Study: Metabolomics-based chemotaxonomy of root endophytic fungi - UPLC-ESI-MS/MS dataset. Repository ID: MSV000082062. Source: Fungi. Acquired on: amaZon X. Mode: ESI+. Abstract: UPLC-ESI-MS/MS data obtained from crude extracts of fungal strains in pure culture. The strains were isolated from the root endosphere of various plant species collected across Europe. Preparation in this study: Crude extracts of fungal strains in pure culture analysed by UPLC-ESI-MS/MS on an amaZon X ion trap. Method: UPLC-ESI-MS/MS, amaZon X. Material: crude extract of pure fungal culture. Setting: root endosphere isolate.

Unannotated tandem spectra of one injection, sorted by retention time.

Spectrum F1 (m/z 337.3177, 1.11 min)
205.0700 = 100
267.0524 = 75
189.0605 = 73
249.0170 = 33
143.0499 = 27
231.0183 = 22
206.0567 = 18
221.0533 = 14
268.0497 = 13
250.0267 = 8
190.0310 = 6
193.1548 = 5
232.0252 = 3
143.9889 = 3
266.1687 = 3

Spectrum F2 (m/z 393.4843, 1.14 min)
268.1522 = 100
269.1780 = 35
335.2255 = 24
267.1328 = 22
251.1526 = 19
377.1787 = 11
309.1347 = 10
376.2917 = 10
270.1596 = 9
199.1583 = 8
376.0562 = 8
291.2095 = 6
171.0426 = 6
363.0443 = 6
185.0846 = 5
352.1109 = 5
283.1590 = 5
225.0807 = 5
371.1842 = 5
357.0634 = 5
348.0258 = 5
236.1113 = 5
371.7455 = 4
334.1769 = 4
305.1624 = 4
167.1157 = 4
183.0718 = 4
249.0847 = 4

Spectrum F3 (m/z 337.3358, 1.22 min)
205.0638 = 100
267.0294 = 82
189.0322 = 61
249.0351 = 34
231.0623 = 24
143.0772 = 22
206.1052 = 20
268.0447 = 14
221.0687 = 13
190.0588 = 8
250.0107 = 7
115.1361 = 4
232.0406 = 4
203.0822 = 4
222.0411 = 3

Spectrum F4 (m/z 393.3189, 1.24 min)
268.1342 = 100
269.1476 = 29
251.1342 = 16
376.3961 = 16
375.2101 = 12
335.2168 = 11
267.1723 = 11
249.0330 = 9
199.0757 = 8
173.0793 = 6
336.2331 = 5
310.0430 = 5
211.0756 = 5
283.2309 = 5
374.0912 = 4
365.9905 = 4
239.1434 = 4
309.0634 = 4
223.1077 = 4
212.0987 = 4
213.0787 = 4
148.9452 = 4
348.0312 = 4
263.1207 = 4
266.2543 = 3
352.1813 = 3
253.0657 = 3
227.1303 = 3

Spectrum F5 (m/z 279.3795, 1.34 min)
219.0522 = 100
263.2631 = 89
243.1895 = 61
262.1620 = 48
180.0516 = 38
261.2086 = 33
260.2267 = 31
263.7786 = 29
135.1466 = 28
245.1147 = 28
131.0849 = 24
260.0102 = 23
147.0217 = 23
264.9590 = 23
202.1466 = 22
234.2406 = 22
276.8339 = 21
251.1469 = 21
109.1107 = 19
148.9902 = 17
257.0042 = 17
259.8276 = 16
120.1152 = 16
267.3343 = 16
186.1781 = 15
219.9080 = 15
205.0225 = 15
107.9594 = 14

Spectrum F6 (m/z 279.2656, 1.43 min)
219.0073 = 100
179.0896 = 49
243.2227 = 39
263.1208 = 37
261.1669 = 37
218.7473 = 35
180.0686 = 34
245.1678 = 33
201.0393 = 33
207.0525 = 27
209.0354 = 25
167.2081 = 23
265.9278 = 23
220.0126 = 21
203.1171 = 21
257.1467 = 19
266.8969 = 18
215.9907 = 18
201.9776 = 18
165.1015 = 17
259.9313 = 16
153.0530 = 15
208.1469 = 15
195.1463 = 15
233.0019 = 15
148.9260 = 14
161.0541 = 12
109.0717 = 12

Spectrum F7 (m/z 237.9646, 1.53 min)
206.0382 = 100
219.1192 = 57
135.1060 = 25
207.1006 = 23
220.1100 = 21
213.8494 = 16
221.0795 = 13
163.0412 = 13
118.1215 = 10
209.0120 = 9
119.0704 = 9
107.1155 = 8
120.1152 = 7
139.1101 = 7
133.0578 = 6
121.0841 = 6
178.1772 = 6
152.0532 = 6
141.0269 = 5
218.2761 = 5
145.1469 = 5
191.0214 = 5
165.1466 = 4
173.1158 = 4
147.9511 = 3
214.9360 = 3
202.1156 = 3
180.9592 = 3

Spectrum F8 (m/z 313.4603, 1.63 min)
296.2081 = 100
257.2335 = 67
253.9517 = 58
293.9373 = 42
294.9431 = 38
269.8655 = 38
165.1912 = 36
277.1837 = 36
293.0220 = 34
195.1213 = 34
296.8031 = 33
291.8986 = 27
239.2404 = 27
287.3036 = 26
261.0844 = 26
237.2609 = 25
117.1369 = 24
258.2120 = 22
214.1500 = 22
266.9831 = 19
265.0292 = 18
254.8972 = 17
213.1470 = 16
202.8968 = 16
283.0536 = 15
123.1148 = 15
151.0530 = 15
289.0432 = 14

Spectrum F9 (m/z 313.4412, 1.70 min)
257.2221 = 100
254.0373 = 71
295.1270 = 66
123.0948 = 62
135.1077 = 56
294.2140 = 52
248.9350 = 52
297.1525 = 49
282.9857 = 48
157.0532 = 45
254.8636 = 43
202.1157 = 42
137.0425 = 37
178.0684 = 34
103.1317 = 33
165.0090 = 33
271.2096 = 30
221.1782 = 28
282.2963 = 28
251.9779 = 26
280.8992 = 26
215.1468 = 23
270.3031 = 22
246.1162 = 22
289.9597 = 22
299.8340 = 20
140.8703 = 19
273.9593 = 18

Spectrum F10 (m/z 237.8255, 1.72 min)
206.0923 = 100
219.1202 = 81
135.0774 = 25
118.0320 = 21
220.2272 = 18
221.1081 = 18
160.9458 = 12
177.0443 = 10
163.0583 = 8
201.0372 = 8
140.9896 = 8
190.1071 = 8
205.8346 = 7
208.2272 = 7
192.0012 = 6
108.9592 = 6
111.0746 = 5
125.1084 = 5
190.9812 = 5
149.8335 = 4
178.1776 = 4
207.9361 = 4
218.0323 = 4
172.9596 = 4
202.2404 = 4
226.0854 = 3
181.1468 = 3

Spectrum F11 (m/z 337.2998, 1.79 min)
205.0791 = 100
189.0313 = 79
267.0669 = 77
231.0481 = 32
249.0303 = 25
143.0723 = 24
221.0581 = 18
206.0771 = 18
268.0528 = 14
190.0431 = 10
250.0865 = 7
203.1025 = 6
115.1218 = 4
232.0868 = 4
193.1291 = 4

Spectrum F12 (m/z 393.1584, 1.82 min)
268.1191 = 100
269.1536 = 36
267.1455 = 17
335.2173 = 16
251.1432 = 15
375.2785 = 12
283.1762 = 11
376.3855 = 9
375.8264 = 8
265.1706 = 8
373.9157 = 8
148.9665 = 8
199.1702 = 8
121.0541 = 7
278.8634 = 7
215.1995 = 7
367.0494 = 7
355.9768 = 6
279.1577 = 6
309.1860 = 6
211.0864 = 5
383.4146 = 5
270.1241 = 5
300.3656 = 5
374.2504 = 5
346.7069 = 4
181.0454 = 4
185.0653 = 4
